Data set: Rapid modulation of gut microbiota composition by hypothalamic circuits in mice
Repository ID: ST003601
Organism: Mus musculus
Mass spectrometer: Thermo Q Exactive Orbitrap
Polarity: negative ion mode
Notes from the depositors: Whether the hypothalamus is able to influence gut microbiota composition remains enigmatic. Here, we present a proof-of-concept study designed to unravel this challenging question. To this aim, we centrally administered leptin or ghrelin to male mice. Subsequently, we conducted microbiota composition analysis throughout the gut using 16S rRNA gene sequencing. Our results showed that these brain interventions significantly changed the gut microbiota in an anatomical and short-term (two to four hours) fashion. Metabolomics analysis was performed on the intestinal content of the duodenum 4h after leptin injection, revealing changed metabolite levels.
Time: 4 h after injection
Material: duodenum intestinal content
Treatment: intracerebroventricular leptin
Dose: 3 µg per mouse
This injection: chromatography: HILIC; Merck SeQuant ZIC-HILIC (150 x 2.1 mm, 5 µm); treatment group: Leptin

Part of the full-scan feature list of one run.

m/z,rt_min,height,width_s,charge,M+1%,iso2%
318.1429,16.16,6.1e5,13,-,-,-
331.1137,16.16,4.5e5,13,-,-,-
239.0401,16.16,4.0e5,23,-,-,-
155.0605,16.16,2.7e5,13,-,-,-
190.0397,16.16,2.1e5,13,-,-,-
340.1252,16.16,1.8e5,13,-,-,-
162.0712,16.16,1.7e5,13,-,-,-
154.0573,16.16,1.5e5,22,-,-,-
154.0699,16.16,1.5e5,13,-,-,-
212.0216,16.16,1.0e5,19,-,-,-
294.9903,16.16,7.7e4,19,-,-,-
162.0777,16.16,5.4e4,26,-,-,-
136.0529,16.16,5.4e4,16,-,-,-
268.0547,16.16,4.8e4,13,-,-,-
162.0572,16.16,4.3e4,52,-,-,-
274.0217,16.16,3.9e4,16,-,-,-
188.9339,16.16,3.7e4,93,-,-,-
252.0295,16.16,3.6e4,13,-,-,-
136.0295,16.16,3.5e4,45,-,-,-
90.9738,16.16,3.4e4,32,-,-,-
140.0132,16.16,3.2e4,29,-,-,-
222.0501,16.21,4.2e5,23,1,9,-
231.0612,16.21,1.1e5,19,-,-,-
248.0510,16.21,9.7e4,16,-,-,-
290.0370,16.21,7.1e4,16,-,-,-
274.0111,16.21,5.4e4,13,-,-,-
134.0010,16.21,3.8e4,77,-,-,-
120.0138,16.21,3.7e4,23,-,-,-
190.0552,16.21,3.7e4,45,-,-,-
165.0568,16.21,3.5e4,39,-,-,-
84.9913,16.21,3.4e4,74,-,-,-
229.1559,16.21,3.4e4,23,-,-,-
163.0412,16.21,3.3e4,81,-,-,-
220.9629,16.21,3.1e4,13,-,-,-
246.9878,16.27,7.2e4,119,-,-,-
181.9482,16.27,5.2e4,64,-,-,-
178.9782,16.27,5.1e4,80,-,-,-
94.9726,16.27,4.7e4,39,-,-,-
514.2838,16.27,2.6e4,26,-,-,-
196.0550,16.27,2.3e4,35,-,-,-
119.9483,16.32,1.8e5,16,-,-,-
182.9977,16.32,1.2e5,55,-,-,-
137.0467,16.32,4.9e4,35,-,-,-
239.0775,16.32,4.9e4,29,-,-,-
251.1151,16.43,7.0e4,13,-,-,-
276.1388,16.43,6.0e4,13,-,-,-
129.0323,16.43,3.4e4,32,-,-,-
219.1103,16.48,6.6e5,13,-,-,-
131.0838,16.48,3.8e5,10,-,-,-
183.1135,16.48,3.2e5,10,-,-,-
533.1050,16.48,2.6e5,16,-,-,-
345.2145,16.48,1.2e5,13,-,-,-
309.0793,16.48,7.9e4,13,-,-,-
142.9829,16.48,7.0e4,23,-,-,-
243.0625,16.48,5.5e4,186,-,-,-
192.0676,16.48,5.3e4,106,-,-,-
98.0255,16.48,5.2e4,58,-,-,-
311.2232,16.48,5.0e4,32,-,-,-
144.0466,16.48,4.6e4,113,-,-,-
243.0097,16.48,3.9e4,42,-,-,-
222.0270,16.48,3.8e4,32,-,-,-
144.9246,16.48,3.1e4,48,-,-,-
172.0626,16.48,2.9e4,29,-,-,-
241.0920,16.54,5.1e5,16,-,-,-
236.1003,16.54,2.9e5,16,-,-,-
258.0818,16.54,1.4e5,13,-,-,-
182.9823,16.54,1.4e5,55,-,-,-
209.0817,16.54,1.4e5,13,-,-,-
174.1025,16.54,1.0e5,19,-,-,-
386.2413,16.54,9.8e4,16,-,-,-
154.9998,16.54,9.5e4,23,-,-,-
185.0130,16.54,8.6e4,19,-,-,-
299.0962,16.54,5.9e4,23,-,-,-
780.4659,16.54,3.1e4,19,-,-,-
183.0052,16.59,3.2e4,23,-,-,-
272.1727,16.65,7.6e4,19,-,-,-
168.0789,16.65,5.7e4,16,-,-,-
235.9265,16.65,4.9e4,100,-,-,-
90.9114,16.65,4.3e4,32,-,-,-
255.1100,16.70,5.7e5,13,-,-,-
244.1667,16.70,1.2e5,13,-,-,-
82.9466,16.70,5.7e4,39,-,-,-
187.8618,16.75,5.7e5,13,-,-,-
160.8431,16.75,4.6e5,13,-,-,-
162.8403,16.75,4.4e5,13,-,-,-
189.8589,16.75,3.9e5,13,-,-,-
288.0948,16.75,2.1e5,13,-,-,-
214.8806,16.75,1.9e5,13,-,-,-
164.8372,16.75,1.6e5,13,-,-,-
248.9220,16.75,1.4e5,19,-,-,-
315.2043,16.75,8.0e4,10,-,-,-
169.0630,16.75,3.6e4,23,-,-,-
154.0522,16.75,2.5e4,26,-,-,-
225.0999,16.81,4.7e5,16,-,-,-
568.3109,16.81,1.5e5,16,-,-,-
154.9200,16.81,3.2e4,19,-,-,-
183.0559,16.81,3.0e4,39,-,-,-
269.0883,16.81,2.7e4,61,-,-,-
201.1252,16.86,1.2e5,77,-,-,-
283.1048,16.86,9.4e4,16,-,-,-
